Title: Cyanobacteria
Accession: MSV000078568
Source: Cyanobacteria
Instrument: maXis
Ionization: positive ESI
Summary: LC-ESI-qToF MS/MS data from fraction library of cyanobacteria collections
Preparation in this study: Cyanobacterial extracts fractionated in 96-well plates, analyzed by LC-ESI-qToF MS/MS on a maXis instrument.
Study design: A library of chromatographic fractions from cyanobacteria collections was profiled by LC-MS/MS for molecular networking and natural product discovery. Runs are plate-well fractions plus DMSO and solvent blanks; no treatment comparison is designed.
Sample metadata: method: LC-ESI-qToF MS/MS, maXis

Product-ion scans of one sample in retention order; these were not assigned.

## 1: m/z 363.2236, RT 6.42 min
strong (>30%): 361.2355
medium (5-30%): 286.3123 261.1742 131.0874 137.1281 156.0888 321.0936 344.2340 360.2096 208.0773 207.1427 137.0559 223.1374 317.1911 319.1891 285.1782 136.0910 255.1000 94.0695 193.1117 321.9177 173.0584 277.2151 343.2159 107.0839 149.0948 201.0885 228.9762

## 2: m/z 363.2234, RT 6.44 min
strong (>30%): 361.2351
medium (5-30%): 317.2173 281.2044 182.1254 135.1150 251.1686 342.8700 173.0979 286.3133 315.1857 108.0559 152.9408 251.1182 158.9720 145.1064 263.1576 292.9073 305.2430 159.1136 217.0487 273.1163 287.3193 147.1145 288.2137 289.1737 320.2212 199.1160 313.1685

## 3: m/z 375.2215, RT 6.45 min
strong (>30%): 373.2368
medium (5-30%): 247.8939 283.2600 340.3695 201.1452 302.1797 295.1745 269.1393 342.1999 162.0684 202.0945 235.1307 303.1835 315.1609 360.2823 355.2248 181.0825 284.9199 249.1436 331.1791 277.1390 334.2346 372.0726 228.8652 309.1957 277.2086 359.2256 173.1110

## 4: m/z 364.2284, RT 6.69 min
strong (>30%): 286.3142 337.0995 175.1113 293.1898 299.1989 315.0619 191.1402 195.1215 139.9782 273.9750 319.2569 323.2615 121.0659 163.0399 120.0872 243.1646 289.2311 109.0591 204.9354 272.1635 236.0967 335.0169 158.9630 172.0889 247.9658 172.8623 362.1577 160.0812

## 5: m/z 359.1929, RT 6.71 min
strong (>30%): 313.1794 357.1988 272.1729 232.1412 231.1373
medium (5-30%): 288.9325 220.9305 342.2091 173.1382 156.1114 201.8937 312.1308 319.0688 138.0630 166.0591 329.1691 99.1121 279.1697 223.0574 249.1422 327.2948 299.2596 135.1181 317.2136 288.1670 211.1423 315.1701 292.9277

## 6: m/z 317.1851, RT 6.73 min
strong (>30%): 315.2266 237.1638
medium (5-30%): 255.1737 171.1133 315.1052 213.1263 199.1091 247.1694 273.1834 209.1342 117.0715 125.0606 151.0962 93.0689 143.0755 153.0688 149.1363 241.0257 256.1784 227.1788 245.2167 178.8273 147.1145 155.0902 260.9386 145.0657 211.1365 230.1643

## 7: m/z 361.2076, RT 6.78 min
strong (>30%): 359.2197 313.1769 226.9561
medium (5-30%): 323.1971 261.1420 317.2149 232.1400 333.1951 341.2055 299.1973 225.1600 305.1751 185.0935 135.1134 318.2126 232.0848 107.9773 151.0765 274.8912 193.0815 262.7993 271.1706 143.9654 153.0564 318.1559 187.1155 249.1454 317.8614

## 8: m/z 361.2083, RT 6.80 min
strong (>30%): 359.2151 232.1437 286.3060 226.9505
medium (5-30%): 317.2078 342.2049 188.1017 157.0994 265.0808 273.1451 301.2184 161.1399 173.0923 249.1542 239.1786 287.1569 128.0032 253.0002 195.0851 274.1458 302.1445 344.9244 233.1112 253.2946 272.2189 300.9181 105.0695 219.0195

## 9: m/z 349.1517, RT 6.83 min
strong (>30%): 309.2029 305.2100 261.1434 347.2454 279.2285
medium (5-30%): 121.1083 259.1987 275.1676 346.2569 285.1910 277.1413 195.1765 230.1574 263.2276 305.2680 163.0724 290.9075 303.1918 346.0443 273.1882 333.2369 137.0952 290.2292 315.2022 272.9543 234.1649 276.1916 347.1351

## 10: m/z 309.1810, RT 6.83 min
strong (>30%): 307.2156 97.0625 215.1820 240.0128 133.9822 179.0901 208.9760 261.1850 111.1233 291.1485 135.0783 195.0987 191.1093 242.8568 105.0714 123.0746 209.1314 291.2605 149.0208

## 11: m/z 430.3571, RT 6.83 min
strong (>30%): 311.2940 312.3024
medium (5-30%): 201.0853 415.2822 158.9675 193.1252 411.2837 96.0225 226.9511 311.1393 309.1946 427.2385 123.0901 373.2043 135.1199 236.9558 209.0739 365.1918 381.8982 241.1546 427.3384 343.1894 369.2483 207.1623 327.3260 385.2219 273.0529 428.2550

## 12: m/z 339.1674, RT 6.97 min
strong (>30%): 293.2075 133.1019 294.2131
medium (5-30%): 305.2466 294.3420 275.2011 264.1166 138.0990 277.2273 139.1108 255.1726 320.2297 149.1330 212.8946 213.1501 231.2064 163.8765 271.9696 135.0046 161.1021 269.1454 271.0615 204.9580 276.1657 314.1970 93.0726 148.0883 166.1280
